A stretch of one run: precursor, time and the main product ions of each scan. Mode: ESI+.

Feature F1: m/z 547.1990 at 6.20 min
# peak_mz	rel. int.
525.1515	4
339.1068	10
338.1123	44
338.0732	9
337.1033	100
337.0226	9
331.1833	5
261.1126	6
233.0793	28
232.9987	4

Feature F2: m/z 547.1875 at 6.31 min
# peak_mz	rel. int.
339.1005	9
338.1010	40
337.1080	100
337.0298	6
336.9925	3
259.9187	6
243.1766	5
233.0798	15
233.0261	5
215.0526	4

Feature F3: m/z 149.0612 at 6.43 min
# peak_mz	rel. int.
149.0596	100
105.0335	18

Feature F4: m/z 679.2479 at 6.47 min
# peak_mz	rel. int.
367.1474	6
366.1406	22
365.1359	100
365.0589	4
338.1082	13
337.1022	51
337.0372	3
336.1109	4

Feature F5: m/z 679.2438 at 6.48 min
# peak_mz	rel. int.
367.1493	2
366.1347	17
366.0980	4
366.0560	3
365.1350	100
365.0346	3
339.1129	3
338.1068	8
338.0354	3
337.1048	64

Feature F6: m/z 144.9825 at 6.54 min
# peak_mz	rel. int.
133.9723	15
121.9670	100
103.9580	23

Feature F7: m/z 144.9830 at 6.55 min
# peak_mz	rel. int.
144.9808	56
131.9635	11
131.8815	9
123.9732	8
122.9615	9
121.9657	100
98.1091	14

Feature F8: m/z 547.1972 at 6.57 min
# peak_mz	rel. int.
409.0605	3
365.1366	3
339.0733	3
338.1138	26
338.0536	5
337.1057	100
337.0012	6
234.0957	5
233.0722	17
216.8964	3

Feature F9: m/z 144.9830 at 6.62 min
# peak_mz	rel. int.
144.9850	100
131.9749	16
122.9681	20
121.9683	72
121.9500	15
103.9598	10
84.9633	21

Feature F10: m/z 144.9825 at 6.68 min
# peak_mz	rel. int.
144.9850	100
131.9643	14
128.0639	18
126.1138	4
123.9629	7
121.9654	57
121.8462	11

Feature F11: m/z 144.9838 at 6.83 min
# peak_mz	rel. int.
127.1085	16
122.9764	17
121.9691	100
85.0407	24

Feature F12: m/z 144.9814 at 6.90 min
# peak_mz	rel. int.
132.9723	29
123.9507	26
121.9629	100
103.9553	21

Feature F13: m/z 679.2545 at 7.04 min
# peak_mz	rel. int.
389.7795	3
367.1384	5
366.1348	34
366.0633	3
365.1333	100
338.1101	10
337.1031	58
337.0329	2

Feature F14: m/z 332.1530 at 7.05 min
# peak_mz	rel. int.
315.1195	11
150.0703	20
149.0616	100
149.0200	12

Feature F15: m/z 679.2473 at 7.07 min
# peak_mz	rel. int.
367.1415	6
366.1371	28
365.1324	100
338.1031	10
338.0731	3
338.0433	2
338.0176	3
337.1025	58
157.1250	2

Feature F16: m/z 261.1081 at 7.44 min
# peak_mz	rel. int.
261.1136	100
261.0244	10
260.1478	5

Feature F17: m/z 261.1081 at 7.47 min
# peak_mz	rel. int.
261.1120	100
243.1636	10

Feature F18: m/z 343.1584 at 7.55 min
# peak_mz	rel. int.
341.2693	8
303.1521	5
164.0778	11
163.0778	100
163.0313	3
105.0311	16

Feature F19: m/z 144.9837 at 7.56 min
# peak_mz	rel. int.
144.9807	56
131.9632	7
123.9557	10
122.9657	6
121.9691	100
121.9247	7
103.9565	14
100.0757	9

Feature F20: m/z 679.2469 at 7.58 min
# peak_mz	rel. int.
367.1394	2
366.1381	36
365.1325	100
339.1008	3
338.1029	10
337.1036	58

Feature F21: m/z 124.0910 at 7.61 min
# peak_mz	rel. int.
124.2517	4
124.0885	100
123.1018	19

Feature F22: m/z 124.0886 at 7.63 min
# peak_mz	rel. int.
124.0846	100
83.0641	11

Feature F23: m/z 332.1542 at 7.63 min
# peak_mz	rel. int.
330.1424	12
315.1181	5
314.0700	7
207.1210	8
149.0639	100

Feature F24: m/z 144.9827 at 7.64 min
# peak_mz	rel. int.
144.9808	100
131.9612	20
122.9732	5
122.0494	4
121.9671	49
121.9371	9

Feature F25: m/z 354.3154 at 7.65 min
# peak_mz	rel. int.
349.2997	49
335.2835	57
332.3092	79
331.3085	51
331.2650	100
314.2577	76
313.3227	57
216.9397	50
179.0720	66
118.0780	64

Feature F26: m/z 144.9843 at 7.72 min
# peak_mz	rel. int.
144.9870	71
131.9677	10
121.9676	100
117.9175	14
103.9485	14

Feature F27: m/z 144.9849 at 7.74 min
# peak_mz	rel. int.
144.9839	100
131.9632	11
123.9648	11
121.9662	43

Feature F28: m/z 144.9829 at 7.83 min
# peak_mz	rel. int.
131.9655	12
131.9464	8
123.9567	10
121.9671	100
121.9430	9
103.9554	5

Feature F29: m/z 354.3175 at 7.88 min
# peak_mz	rel. int.
354.3216	100
349.2971	52
333.3047	38
332.3145	37
332.2854	38
331.3120	61
331.2841	80
314.2581	36
222.0561	39
108.0416	33

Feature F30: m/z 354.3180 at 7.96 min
# peak_mz	rel. int.
354.3204	46
352.2254	25
332.3242	21
331.3066	100
331.2414	13
313.3005	23
286.2696	13
280.1054	19
158.9708	36
120.8860	13

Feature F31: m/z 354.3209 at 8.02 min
# peak_mz	rel. int.
354.3157	75
336.3120	34
331.2868	100
313.2523	23
279.2357	19
221.1533	19
145.1003	21
135.0830	24
121.0714	18
117.0848	20

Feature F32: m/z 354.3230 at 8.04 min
# peak_mz	rel. int.
354.3178	100
337.2577	11
332.3148	16
331.3077	63
329.3084	12
313.2393	17
238.1947	13
121.0703	16
117.0509	11
97.0982	16

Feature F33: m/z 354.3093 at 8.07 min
# peak_mz	rel. int.
352.2143	23
332.3069	22
331.3089	100
331.2657	51
313.2854	26
223.1826	24
211.0418	21
127.0966	27
117.0645	21
79.0251	21

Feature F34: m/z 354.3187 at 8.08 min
# peak_mz	rel. int.
354.3237	92
343.8743	14
333.2431	15
332.2962	29
332.2113	14
331.2990	100
314.2762	16
297.0440	15
231.1717	14
226.9384	24

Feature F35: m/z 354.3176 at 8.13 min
# peak_mz	rel. int.
354.3172	75
337.3264	11
332.3108	35
331.3020	100
331.2383	18
315.3066	11
314.2470	12
313.2973	12
203.0817	13
111.0527	17

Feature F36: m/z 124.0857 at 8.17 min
# peak_mz	rel. int.
124.0871	100
124.0478	11

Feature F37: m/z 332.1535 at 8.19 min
# peak_mz	rel. int.
315.1251	14
233.0847	12
218.8430	15
150.9570	8
150.0618	23
149.0520	100
105.0395	19

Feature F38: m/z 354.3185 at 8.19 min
# peak_mz	rel. int.
354.3155	59
332.3037	45
332.2646	17
331.3056	100
222.0613	23
117.0660	21
117.0257	18
103.0629	17
97.0469	15
90.9762	14

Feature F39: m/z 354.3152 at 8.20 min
# peak_mz	rel. int.
354.3149	100
350.3133	12
331.2994	95
331.2640	31
315.2982	12
315.1818	12
117.0615	13
111.0637	15
99.0639	16
90.9786	14

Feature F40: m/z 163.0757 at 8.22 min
# peak_mz	rel. int.
163.0782	100
123.0439	23

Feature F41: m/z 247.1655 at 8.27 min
# peak_mz	rel. int.
125.0720	53
124.0873	100

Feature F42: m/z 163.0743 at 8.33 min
# peak_mz	rel. int.
163.0765	100
131.9511	3

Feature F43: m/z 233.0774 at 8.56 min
# peak_mz	rel. int.
233.0778	100
188.0886	2
175.0898	5

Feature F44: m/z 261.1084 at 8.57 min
# peak_mz	rel. int.
261.1106	100
187.0813	3

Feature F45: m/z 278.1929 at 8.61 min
# peak_mz	rel. int.
234.1502	63
233.1222	100
178.0756	82
167.0399	80
155.0870	57
147.0398	80
91.0610	95

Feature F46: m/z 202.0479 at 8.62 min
# peak_mz	rel. int.
202.0506	100
174.0419	12

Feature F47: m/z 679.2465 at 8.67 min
# peak_mz	rel. int.
664.4485	5
663.4567	8
495.2675	2
367.1507	3
366.1393	25
365.1355	100
339.1031	2
338.1103	10
337.1047	45

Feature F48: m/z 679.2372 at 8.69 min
# peak_mz	rel. int.
663.4525	7
663.3831	4
551.3315	6
495.2648	3
367.1364	3
366.1345	28
365.1324	100
338.1071	10
337.1038	46
327.0919	2

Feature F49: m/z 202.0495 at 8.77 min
# peak_mz	rel. int.
183.1523	100
183.1315	93

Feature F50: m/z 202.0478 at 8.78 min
# peak_mz	rel. int.
202.0476	100
183.1717	3

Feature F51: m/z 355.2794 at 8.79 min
# peak_mz	rel. int.
355.2788	100
353.1706	5
333.1939	6
312.3284	8
222.0533	9
219.1497	8
217.0897	8
195.1226	7

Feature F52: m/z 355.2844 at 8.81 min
# peak_mz	rel. int.
353.3477	47
353.1560	47
331.2899	49
310.2454	56
297.0881	52
296.3684	27
186.9968	97
128.0247	100

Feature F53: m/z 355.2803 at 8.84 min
# peak_mz	rel. int.
355.2790	100
353.1822	6
338.3530	5
331.3141	9
313.0502	11
312.9392	6
308.1303	11
289.1133	15
170.0675	7
119.0697	12

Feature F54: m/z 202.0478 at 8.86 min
# peak_mz	rel. int.
202.0470	100
183.1830	10
173.1181	6

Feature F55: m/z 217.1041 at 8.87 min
# peak_mz	rel. int.
215.1369	100
190.9770	32
90.9794	56

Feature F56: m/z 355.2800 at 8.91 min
# peak_mz	rel. int.
355.2828	100
353.2648	6
286.9831	2
283.3160	3
233.0693	5
195.1072	7
137.1392	8

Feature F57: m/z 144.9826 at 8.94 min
# peak_mz	rel. int.
144.9797	86
131.9569	2
122.9652	3
121.9681	100
121.9417	6
103.9570	15
101.0766	5

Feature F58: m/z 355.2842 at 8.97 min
# peak_mz	rel. int.
355.2833	100
312.1456	10
295.2746	11
242.1040	4
222.0551	15
218.9083	6
203.1120	9
184.8653	8

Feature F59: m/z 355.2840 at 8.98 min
# peak_mz	rel. int.
355.2805	100
353.2603	12
353.1266	4
351.7212	3
339.3318	4
338.3425	6
289.0338	5
263.2266	4
222.0535	4

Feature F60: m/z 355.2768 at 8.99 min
# peak_mz	rel. int.
353.2619	55
353.2357	56
353.1983	58
352.1962	36
338.2617	54
332.8895	42
275.0170	67
175.1349	100

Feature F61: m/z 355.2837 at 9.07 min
# peak_mz	rel. int.
355.2846	100
353.2220	13
350.0522	7
337.2331	11
324.1987	6
273.0142	15
222.0513	12
197.1101	13
159.0892	17

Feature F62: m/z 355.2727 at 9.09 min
# peak_mz	rel. int.
352.8440	44
319.2038	100
222.0373	68
177.1719	58
175.0875	20

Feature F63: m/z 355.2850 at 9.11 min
# peak_mz	rel. int.
355.2822	100
353.3736	6
353.0962	9
338.8917	7
223.0540	16

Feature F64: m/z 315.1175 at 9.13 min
# peak_mz	rel. int.
313.3413	11
297.1519	6
199.1929	11
150.0656	14
149.0564	100
105.0314	13
99.0430	8

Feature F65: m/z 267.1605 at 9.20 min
# peak_mz	rel. int.
249.1954	65
209.1617	20
209.0818	100
191.1028	98
167.1202	70

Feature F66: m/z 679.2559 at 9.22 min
# peak_mz	rel. int.
366.1377	25
365.1333	100
365.0445	3
338.1063	10
337.1014	45

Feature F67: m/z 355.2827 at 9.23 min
# peak_mz	rel. int.
353.2716	100
353.2162	48
338.3337	48
334.8643	72
190.9083	94

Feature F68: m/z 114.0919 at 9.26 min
# peak_mz	rel. int.
114.0896	100
114.0485	5
114.0297	17
113.0754	8

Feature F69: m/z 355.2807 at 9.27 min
# peak_mz	rel. int.
355.2805	100
352.3940	5
351.8880	8
333.1693	8
281.1383	7
225.0226	11
190.9042	9
175.1184	8

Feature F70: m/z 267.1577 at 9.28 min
# peak_mz	rel. int.
267.1552	100
249.0889	5
233.0742	7
231.2240	10
209.1266	11
155.0491	11

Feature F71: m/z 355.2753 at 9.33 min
# peak_mz	rel. int.
353.2669	46
353.2031	100
338.3453	27
309.2080	42

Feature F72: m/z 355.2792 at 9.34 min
# peak_mz	rel. int.
353.1746	21
353.1435	20
315.0054	71
314.9861	69
307.1490	96
297.2099	26
222.0718	67
163.0734	100
148.9435	87
105.0367	77

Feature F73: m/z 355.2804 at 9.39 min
# peak_mz	rel. int.
355.2845	100
314.9929	14
311.1652	14
250.0436	9
240.0663	14
191.1476	10
190.8963	10
184.1449	10
141.0134	12
103.0332	15

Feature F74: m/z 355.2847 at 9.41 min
# peak_mz	rel. int.
355.2807	100
353.2450	7
338.3215	4
297.1678	3
284.8138	4
276.2298	4
163.0801	4

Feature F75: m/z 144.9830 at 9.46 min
# peak_mz	rel. int.
144.9802	71
131.9639	8
123.9655	16
121.9648	100
103.9241	6

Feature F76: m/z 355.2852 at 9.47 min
# peak_mz	rel. int.
355.2876	100
353.2551	10
353.1817	6
352.1819	3
315.1734	8

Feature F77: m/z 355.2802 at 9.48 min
# peak_mz	rel. int.
355.2836	100
248.1785	7
222.0435	17

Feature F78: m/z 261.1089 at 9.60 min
# peak_mz	rel. int.
261.1124	100
90.9783	8

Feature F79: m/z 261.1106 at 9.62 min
# peak_mz	rel. int.
245.0985	65
218.1119	74
208.1371	98
201.1298	100
183.0986	47

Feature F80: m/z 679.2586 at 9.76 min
# peak_mz	rel. int.
367.0601	2
366.1422	30
365.2786	3
365.1395	100
364.9598	3
338.1163	11
337.1082	47
336.9967	3
283.2640	4
209.0895	3

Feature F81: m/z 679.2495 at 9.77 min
# peak_mz	rel. int.
677.6060	4
677.4399	3
367.1382	7
366.1395	19
366.0722	5
365.1370	100
365.0317	3
339.1129	5
338.1053	8
337.1039	43

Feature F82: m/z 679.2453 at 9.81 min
# peak_mz	rel. int.
367.1392	10
366.1302	23
365.1350	100
365.0375	3
338.1115	12
337.1049	56
336.9894	3

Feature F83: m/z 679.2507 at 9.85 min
# peak_mz	rel. int.
367.1389	2
366.1385	21
365.1357	100
338.1032	7
338.0667	5
337.1048	57
337.0294	2

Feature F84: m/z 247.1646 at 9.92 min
# peak_mz	rel. int.
207.1400	15
163.9176	12
124.0870	100

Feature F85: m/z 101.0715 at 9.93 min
# peak_mz	rel. int.
101.0722	100
101.0544	25
101.0357	4
100.9475	9

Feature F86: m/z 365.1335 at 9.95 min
# peak_mz	rel. int.
365.1308	100
284.0719	3
252.0458	3
244.0983	4
243.0903	5
226.9467	12
226.9030	3
158.9745	3
158.9527	7
101.0806	4

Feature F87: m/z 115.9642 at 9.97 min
# peak_mz	rel. int.
115.9645	100
113.9653	29
110.9630	17
106.9271	18
91.9480	19
90.9469	27
85.9478	18

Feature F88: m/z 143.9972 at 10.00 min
# peak_mz	rel. int.
141.9644	22
121.9684	100
121.9503	24
117.9850	25
114.9586	20
102.9639	20
100.9884	19
90.9459	20
84.9550	18
84.9303	24

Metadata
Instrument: maXis
Study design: Soil swabs were collected near human cadavers placed outdoors at three facilities across four seasons to follow metabolite changes during decomposition. Blank swabs and solvent blanks were included.
This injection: run type: pooled QC; method: reverse phase C18, positive ESI, maXis II
Dataset: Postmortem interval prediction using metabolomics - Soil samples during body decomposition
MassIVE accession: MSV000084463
